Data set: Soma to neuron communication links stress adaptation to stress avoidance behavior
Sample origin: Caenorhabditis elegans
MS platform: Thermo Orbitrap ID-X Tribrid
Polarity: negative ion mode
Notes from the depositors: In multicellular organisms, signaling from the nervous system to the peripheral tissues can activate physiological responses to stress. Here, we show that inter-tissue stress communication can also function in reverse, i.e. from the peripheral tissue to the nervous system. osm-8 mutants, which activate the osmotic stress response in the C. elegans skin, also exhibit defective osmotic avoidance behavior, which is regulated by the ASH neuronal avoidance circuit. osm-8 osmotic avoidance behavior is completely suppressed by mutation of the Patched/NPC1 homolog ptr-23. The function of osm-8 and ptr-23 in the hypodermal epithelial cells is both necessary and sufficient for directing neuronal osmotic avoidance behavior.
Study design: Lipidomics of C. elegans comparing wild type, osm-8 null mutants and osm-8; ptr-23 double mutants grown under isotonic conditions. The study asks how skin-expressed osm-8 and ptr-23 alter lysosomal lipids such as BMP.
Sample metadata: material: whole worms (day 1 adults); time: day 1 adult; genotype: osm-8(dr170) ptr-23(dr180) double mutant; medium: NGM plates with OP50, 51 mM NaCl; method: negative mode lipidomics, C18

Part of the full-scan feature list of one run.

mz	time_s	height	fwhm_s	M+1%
719.4653	475	2.9e5	9	58
393.2127	475	6.6e4	204	-
605.3177	475	4.5e4	129	-
497.3844	475	4.5e4	38	-
253.1444	477	1.8e5	233	-
737.4630	477	1.7e5	8	55
869.5169	477	1.3e5	6	-
501.3066	477	9.1e4	52	-
387.2385	477	8.8e4	180	-
347.2072	477	8.6e4	381	-
499.2910	477	6.2e4	178	-
416.2004	477	4.6e4	15	-
557.3329	477	4.5e4	18	-
945.5655	478	1.9e5	20	39
865.5337	478	1.1e5	20	38
559.2758	478	6.0e4	323	-
485.3116	478	6.0e4	40	-
459.1868	478	4.7e4	84	-
848.5437	480	1.4e5	14	57
875.5624	480	6.9e4	15	-
838.5148	480	5.3e4	14	-
281.1757	480	5.1e4	104	-
543.3536	480	4.6e4	8	-
507.4779	481	1.2e5	21	43
503.2496	481	9.7e4	705	-
696.4603	481	7.8e4	9	-
295.1187	481	7.3e4	206	-
756.5174	481	5.1e4	9	-
788.5200	481	4.9e4	8	-
591.3386	483	7.4e4	129	-
445.2804	483	6.9e4	213	-
443.3011	483	6.3e4	320	-
353.3058	483	4.9e4	46	-
459.2597	484	1.7e5	608	-
499.3273	484	5.1e4	85	-
257.2121	484	5.0e4	128	-
469.3168	484	4.7e4	40	-
429.3218	484	4.5e4	11	-
411.2021	486	5.7e4	113	-
395.3526	486	5.1e4	9	-
